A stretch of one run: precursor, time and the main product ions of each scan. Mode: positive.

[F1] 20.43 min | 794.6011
peaks <- data.frame(Mz = c(184.041, 185.030, 553.385, 733.681, 734.585, 735.571),
  height = c(100, 5, 3, 2, 13, 4))

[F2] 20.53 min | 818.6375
peaks <- data.frame(Mz = c(184.060, 504.455, 758.605, 759.718, 760.701, 801.608, 818.638),
  height = c(15, 4, 2, 10, 100, 3, 5))

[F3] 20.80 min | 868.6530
peaks <- data.frame(Mz = c(502.374, 506.497, 584.428, 808.710, 809.677, 810.726, 832.751, 833.744, 850.154),
  height = c(13, 7, 3, 22, 38, 100, 4, 2, 2))

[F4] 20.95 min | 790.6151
peaks <- data.frame(Mz = c(125.000, 184.074, 185.077, 186.078, 187.081),
  height = c(4, 100, 41, 38, 8))

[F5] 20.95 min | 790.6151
peaks <- data.frame(Mz = c(184.058, 185.052, 186.054, 187.079),
  height = c(100, 40, 39, 7))

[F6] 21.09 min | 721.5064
peaks <- data.frame(Mz = c(184.136, 185.167, 186.148, 269.218, 280.325, 387.210, 479.491, 535.357, 575.566, 580.687, 591.427, 596.701, 597.664, 598.585, 661.629, 663.608, 675.560, 678.655, 686.526, 703.727, 704.728, 705.645),
  height = c(100, 7, 5, 4, 8, 3, 3, 3, 6, 10, 4, 8, 19, 16, 8, 13, 3, 4, 3, 21, 7, 6))

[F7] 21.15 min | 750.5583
peaks <- data.frame(Mz = c(184.033, 185.043, 186.065, 361.252, 364.321, 387.313, 390.232, 392.343, 603.585, 609.653, 625.509, 626.512, 651.672, 652.757, 663.378, 706.571, 707.549, 732.598),
  height = c(100, 25, 4, 3, 17, 9, 12, 5, 3, 5, 36, 33, 9, 3, 15, 11, 6, 8))

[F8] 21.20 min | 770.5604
peaks <- data.frame(Mz = c(95.085, 125.000, 146.982, 184.073, 341.306, 342.309, 343.312, 565.520, 586.546, 587.500, 629.545, 711.489),
  height = c(3, 3, 23, 100, 3, 4, 2, 12, 3, 11, 8, 4))

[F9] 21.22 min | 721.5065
peaks <- data.frame(Mz = c(125.000, 184.074, 185.077, 186.078),
  height = c(3, 100, 28, 18))

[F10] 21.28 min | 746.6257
peaks <- data.frame(Mz = c(184.029, 185.062, 603.636, 604.631, 605.613, 727.697, 728.714),
  height = c(100, 15, 5, 10, 49, 3, 7))

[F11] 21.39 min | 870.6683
peaks <- data.frame(Mz = c(184.092, 528.572, 687.521, 788.770, 810.625, 811.706, 812.735, 852.672),
  height = c(6, 3, 2, 2, 4, 29, 100, 3))

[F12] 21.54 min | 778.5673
peaks <- data.frame(Mz = c(283.277, 385.266, 386.306, 387.289, 389.328, 390.278, 392.293, 393.314, 394.296, 416.295, 637.638, 653.622, 748.480, 749.201, 759.599, 760.619),
  height = c(2, 21, 30, 16, 22, 65, 83, 100, 41, 3, 3, 2, 3, 4, 21, 43))

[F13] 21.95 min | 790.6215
peaks <- data.frame(Mz = c(184.065, 185.023, 186.025, 747.507),
  height = c(100, 16, 3, 11))

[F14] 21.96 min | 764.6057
peaks <- data.frame(Mz = c(184.059, 185.064, 186.045, 640.599),
  height = c(100, 23, 7, 5))

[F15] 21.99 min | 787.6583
peaks <- data.frame(Mz = c(184.075, 185.048, 186.049, 768.779, 769.700),
  height = c(100, 17, 5, 5, 12))

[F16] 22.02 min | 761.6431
peaks <- data.frame(Mz = c(184.086, 185.053, 186.062, 742.725, 743.717, 761.645),
  height = c(100, 28, 11, 3, 18, 3))

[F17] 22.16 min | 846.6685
peaks <- data.frame(Mz = c(111.076, 117.949, 120.146, 130.038, 135.927, 146.982, 183.193, 184.074, 203.830, 214.243, 395.692, 487.722, 641.581, 650.125, 651.166, 663.570, 670.303, 774.436, 787.554, 846.657),
  height = c(5, 4, 5, 4, 4, 16, 4, 100, 4, 5, 4, 5, 10, 5, 4, 11, 5, 4, 13, 8))

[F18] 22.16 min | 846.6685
peaks <- data.frame(Mz = c(184.056, 661.746, 663.690, 705.753, 787.602, 788.693, 816.197, 816.799, 817.711, 822.948, 828.882, 829.776, 833.743),
  height = c(4, 10, 3, 2, 62, 100, 4, 9, 2, 2, 4, 4, 4))

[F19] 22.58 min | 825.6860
peaks <- data.frame(Mz = c(184.038, 185.030, 642.742, 765.671, 766.624, 795.535, 796.433, 807.740),
  height = c(100, 6, 2, 13, 20, 4, 11, 14))

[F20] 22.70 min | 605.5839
peaks <- data.frame(Mz = c(299.259, 300.358, 345.359, 346.317, 569.653, 570.549, 586.667, 587.933, 588.573),
  height = c(66, 3, 3, 54, 4, 73, 4, 14, 100))

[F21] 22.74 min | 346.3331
peaks <- data.frame(Mz = c(79.110, 82.104, 93.119, 95.100, 107.096, 109.150, 121.117, 122.145, 129.148, 135.106, 139.138, 149.034, 150.173, 165.192, 252.254, 254.275, 271.305, 272.323, 290.313, 328.369, 329.226),
  height = c(4, 2, 3, 8, 5, 3, 17, 4, 4, 22, 3, 11, 3, 3, 2, 52, 15, 100, 4, 10, 4))

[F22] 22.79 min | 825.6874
peaks <- data.frame(Mz = c(184.061, 185.117, 764.774, 765.682, 766.640, 796.036, 796.669, 807.690),
  height = c(100, 2, 3, 14, 34, 6, 4, 23))

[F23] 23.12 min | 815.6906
peaks <- data.frame(Mz = c(184.076, 185.068, 186.136, 796.825, 797.766),
  height = c(100, 25, 8, 3, 27))

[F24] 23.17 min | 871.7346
peaks <- data.frame(Mz = c(477.075, 525.430, 633.486, 687.633, 688.652, 689.703, 776.711, 793.824, 811.791, 812.707, 813.684, 835.783, 836.807, 844.508, 853.004, 853.805, 854.700, 855.706, 862.617),
  height = c(2, 2, 7, 5, 100, 10, 2, 2, 13, 57, 23, 13, 7, 2, 5, 9, 5, 2, 2))

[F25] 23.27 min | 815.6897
peaks <- data.frame(Mz = c(184.071, 185.077, 186.047, 513.669, 797.789, 806.669),
  height = c(100, 26, 9, 2, 31, 3))

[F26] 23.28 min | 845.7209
peaks <- data.frame(Mz = c(184.088, 460.475, 461.474, 523.912, 607.460, 630.667, 656.707, 660.443, 662.594, 673.751, 683.669, 785.584, 786.627, 787.848, 799.850, 809.761, 816.069, 816.774, 827.178, 827.824, 828.743, 836.845),
  height = c(53, 13, 19, 15, 48, 16, 10, 10, 25, 12, 10, 16, 31, 16, 10, 19, 57, 100, 26, 87, 20, 16))

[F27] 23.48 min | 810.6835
peaks <- data.frame(Mz = c(125.000, 146.982, 147.985, 184.074, 185.077, 215.128, 283.264, 311.295, 606.623, 626.583, 627.589, 628.595, 750.577, 751.581, 752.589),
  height = c(3, 22, 2, 100, 13, 2, 7, 4, 2, 15, 79, 71, 2, 34, 40))

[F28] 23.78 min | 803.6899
peaks <- data.frame(Mz = c(184.040, 185.029, 186.130, 784.740, 785.750),
  height = c(100, 17, 3, 17, 9))

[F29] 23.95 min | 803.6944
peaks <- data.frame(Mz = c(184.086, 185.053, 784.751, 785.739),
  height = c(100, 10, 7, 8))

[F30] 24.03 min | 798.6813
peaks <- data.frame(Mz = c(125.000, 184.073, 185.077, 264.268, 278.285, 615.629),
  height = c(4, 100, 6, 11, 2, 3))

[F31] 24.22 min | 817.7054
peaks <- data.frame(Mz = c(184.055, 185.044, 186.010, 798.765, 799.750),
  height = c(100, 26, 9, 3, 28))

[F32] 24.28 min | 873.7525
peaks <- data.frame(Mz = c(599.579, 615.502, 616.610, 617.659, 633.150, 635.496, 690.047, 690.749, 813.677, 814.628, 815.705, 836.942, 837.755, 838.822, 839.833, 843.645, 844.729, 853.743, 854.965, 855.737, 856.637, 873.750),
  height = c(5, 3, 3, 3, 3, 26, 11, 10, 8, 16, 8, 3, 25, 20, 5, 6, 4, 4, 11, 39, 27, 100))

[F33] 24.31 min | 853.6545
peaks <- data.frame(Mz = c(162.956, 184.074, 185.077, 311.295, 614.623, 632.636, 670.586, 794.583),
  height = c(100, 48, 5, 3, 4, 4, 9, 59))

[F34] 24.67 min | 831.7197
peaks <- data.frame(Mz = c(184.072, 185.045, 186.018, 813.057, 813.769),
  height = c(100, 21, 5, 3, 23))

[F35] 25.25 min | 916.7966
peaks <- data.frame(Mz = c(425.415, 599.649, 600.596, 601.557, 602.584, 603.564, 616.595, 617.569, 618.619, 619.611, 635.567, 637.578, 661.568, 831.582, 856.909, 857.746, 858.763, 880.846, 881.878, 898.080, 899.041, 899.865),
  height = c(7, 9, 12, 17, 6, 8, 9, 19, 34, 41, 18, 19, 7, 6, 11, 18, 5, 7, 100, 9, 34, 60))

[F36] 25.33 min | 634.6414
peaks <- data.frame(Mz = c(252.269, 253.273, 254.276, 264.269, 265.272, 266.275, 282.280, 283.283, 284.285, 368.389, 369.393, 616.635, 634.644),
  height = c(10, 12, 4, 77, 100, 30, 19, 23, 8, 4, 4, 8, 6))

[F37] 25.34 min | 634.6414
peaks <- data.frame(Mz = c(265.323, 266.295, 282.295, 283.298, 368.450, 369.452, 603.728, 604.712, 614.823, 615.767, 616.680, 617.297),
  height = c(43, 15, 4, 5, 3, 4, 7, 14, 2, 37, 100, 4))

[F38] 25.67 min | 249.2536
peaks <- data.frame(Mz = c(118.120, 132.095, 189.142, 191.147, 203.144, 231.140),
  height = c(27, 100, 3, 2, 2, 13))

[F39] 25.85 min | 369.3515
peaks <- data.frame(Mz = c(135.106, 147.112, 149.132, 161.141, 175.159, 189.174, 203.158, 205.190, 215.187, 219.194, 229.190, 233.237, 243.210, 247.299, 257.204, 259.225, 273.259, 287.262, 313.259, 327.124, 351.245, 369.346),
  height = c(17, 15, 11, 20, 15, 16, 16, 8, 11, 10, 9, 19, 29, 8, 18, 18, 13, 19, 8, 10, 12, 100))

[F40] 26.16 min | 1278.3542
peaks <- data.frame(Mz = c(267.044, 281.050, 282.064, 283.090, 298.977, 324.977, 327.118, 341.057, 342.143, 355.063, 356.064, 357.026, 359.038, 429.049, 430.132, 431.060, 503.115, 504.160, 505.101, 1245.184, 1260.300, 1261.258),
  height = c(9, 34, 13, 8, 8, 12, 11, 29, 9, 100, 39, 29, 7, 96, 48, 30, 45, 30, 34, 12, 21, 30))

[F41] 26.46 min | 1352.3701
peaks <- data.frame(Mz = c(281.063, 282.053, 325.030, 327.021, 341.047, 342.072, 355.105, 356.102, 357.100, 359.072, 415.188, 429.136, 430.139, 431.127, 503.120, 504.210, 505.138, 577.215, 1318.682, 1333.876, 1334.902, 1335.579),
  height = c(24, 6, 13, 11, 31, 10, 96, 43, 23, 10, 7, 100, 53, 34, 39, 21, 17, 7, 9, 9, 10, 12))

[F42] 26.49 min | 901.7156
peaks <- data.frame(Mz = c(598.638, 600.678, 619.097, 619.865, 620.713, 621.652, 622.609, 623.650),
  height = c(6, 4, 12, 55, 100, 37, 72, 3))

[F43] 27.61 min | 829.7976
peaks <- data.frame(Mz = c(95.085, 131.958, 160.914, 162.952, 192.176, 225.222, 266.118, 272.299, 283.801, 523.473, 528.361, 570.548),
  height = c(11, 5, 4, 5, 6, 7, 5, 8, 6, 46, 5, 100))

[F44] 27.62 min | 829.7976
peaks <- data.frame(Mz = c(523.544, 524.457, 570.561, 571.341, 812.779),
  height = c(44, 7, 100, 20, 7))

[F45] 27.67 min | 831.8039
peaks <- data.frame(Mz = c(95.085, 109.101, 225.221, 226.225, 272.297, 273.300, 523.473, 524.476, 525.479, 570.549, 571.552, 572.554),
  height = c(4, 3, 6, 4, 3, 3, 13, 42, 40, 22, 86, 100))

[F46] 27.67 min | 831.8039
peaks <- data.frame(Mz = c(523.562, 524.544, 525.534, 549.533, 570.669, 571.635, 572.574, 573.186, 575.564, 603.602, 814.862),
  height = c(11, 36, 32, 2, 25, 87, 100, 3, 4, 3, 14))

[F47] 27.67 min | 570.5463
peaks <- data.frame(Mz = c(135.149, 149.168, 225.229, 272.316, 299.292, 328.363),
  height = c(10, 5, 51, 100, 22, 21))

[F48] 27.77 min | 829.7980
peaks <- data.frame(Mz = c(95.085, 97.101, 109.101, 111.117, 123.117, 135.117, 225.222, 254.287, 272.297, 299.258, 523.473, 570.548),
  height = c(7, 2, 5, 2, 3, 2, 11, 2, 8, 3, 45, 100))

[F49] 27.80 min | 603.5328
peaks <- data.frame(Mz = c(135.154, 149.163, 245.277, 247.268, 263.284, 264.265, 265.270, 266.289, 267.276, 319.274, 320.327, 321.315, 339.309, 340.308, 341.424, 510.533, 528.511, 529.538, 546.558, 547.531, 584.543, 603.528),
  height = c(1, 1, 1, 3, 3, 2, 11, 2, 1, 6, 4, 3, 3, 1, 1, 1, 2, 3, 3, 2, 1, 100))

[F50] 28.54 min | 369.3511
peaks <- data.frame(Mz = c(135.114, 147.112, 149.161, 161.139, 163.174, 175.161, 189.166, 203.198, 205.191, 215.171, 217.186, 219.214, 229.217, 233.222, 243.218, 245.233, 247.244, 257.264, 259.260, 273.243, 287.251, 313.309),
  height = c(50, 45, 35, 62, 20, 36, 47, 52, 23, 36, 22, 28, 28, 57, 100, 16, 24, 60, 52, 41, 57, 18))

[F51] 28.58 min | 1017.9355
peaks <- data.frame(Mz = c(243.203, 369.319, 493.475, 565.491, 647.602, 649.608, 661.594, 729.647, 737.734, 741.703),
  height = c(3, 100, 8, 7, 25, 57, 3, 4, 3, 2))

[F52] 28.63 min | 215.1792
peaks <- data.frame(Mz = c(105.087, 107.119, 119.084, 121.157, 123.159, 131.135, 133.107, 135.145, 145.114, 155.070, 159.133, 173.165, 187.157, 197.135),
  height = c(25, 16, 47, 27, 4, 12, 67, 26, 53, 3, 100, 55, 85, 6))

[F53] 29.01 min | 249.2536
peaks <- data.frame(Mz = c(118.113, 132.138, 189.130, 203.152, 207.138, 231.132),
  height = c(28, 100, 2, 2, 2, 11))

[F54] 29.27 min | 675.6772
peaks <- data.frame(Mz = c(305.260, 306.249, 307.235, 369.358, 370.417, 524.114, 657.453, 658.471),
  height = c(78, 100, 34, 4, 4, 3, 4, 5))

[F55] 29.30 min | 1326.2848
peaks <- data.frame(Mz = c(401.397, 417.331, 592.545, 622.376, 649.729, 773.792, 866.123, 1010.002, 1060.515, 1099.455, 1150.626, 1252.316, 1265.446, 1266.319, 1268.307, 1278.099, 1282.777, 1286.797, 1291.299, 1296.160, 1308.362, 1310.235),
  height = c(22, 30, 24, 22, 40, 39, 21, 25, 33, 25, 23, 30, 22, 38, 62, 35, 30, 23, 28, 25, 100, 21))

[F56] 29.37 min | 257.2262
peaks <- data.frame(Mz = c(81.096, 95.126, 107.089, 119.161, 121.161, 123.149, 133.177, 135.108, 145.181, 147.091, 149.141, 161.129, 163.182, 173.211, 175.162, 187.151, 199.215, 201.174, 215.224, 229.270, 239.198, 257.229),
  height = c(6, 10, 7, 2, 22, 3, 10, 48, 3, 60, 34, 75, 11, 8, 100, 22, 2, 52, 17, 10, 5, 63))

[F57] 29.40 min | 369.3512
peaks <- data.frame(Mz = c(135.098, 147.106, 149.156, 161.120, 175.143, 179.217, 189.151, 203.178, 205.202, 215.167, 217.191, 219.194, 229.204, 233.208, 243.194, 245.175, 247.224, 257.231, 259.240, 273.235, 287.261, 313.273),
  height = c(51, 39, 44, 68, 43, 18, 45, 47, 24, 39, 21, 34, 30, 57, 100, 19, 24, 61, 48, 39, 61, 20))

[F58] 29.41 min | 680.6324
peaks <- data.frame(Mz = c(312.297, 369.346, 662.581),
  height = c(100, 4, 4))

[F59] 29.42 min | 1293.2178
peaks <- data.frame(Mz = c(884.296, 1041.705, 1059.703, 1082.020, 1089.039, 1123.019, 1128.282, 1192.950, 1215.680, 1230.151, 1231.944, 1233.083, 1233.942, 1235.095, 1236.201, 1238.010, 1249.092, 1250.082, 1257.429, 1274.629, 1275.439, 1276.678),
  height = c(20, 40, 19, 14, 20, 14, 16, 14, 22, 25, 14, 61, 13, 26, 19, 30, 23, 22, 23, 26, 100, 13))

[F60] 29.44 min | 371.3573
peaks <- data.frame(Mz = c(135.093, 147.110, 148.128, 149.128, 161.141, 162.164, 176.161, 190.182, 204.220, 205.220, 216.220, 220.236, 234.272, 243.240, 244.229, 245.208, 258.235, 259.280, 260.252, 274.269, 288.320, 289.273),
  height = c(36, 32, 34, 30, 32, 41, 33, 41, 39, 30, 39, 31, 45, 33, 100, 58, 53, 50, 46, 41, 44, 38))

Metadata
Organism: Homo sapiens
Mass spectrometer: LTQ Velos ETD
This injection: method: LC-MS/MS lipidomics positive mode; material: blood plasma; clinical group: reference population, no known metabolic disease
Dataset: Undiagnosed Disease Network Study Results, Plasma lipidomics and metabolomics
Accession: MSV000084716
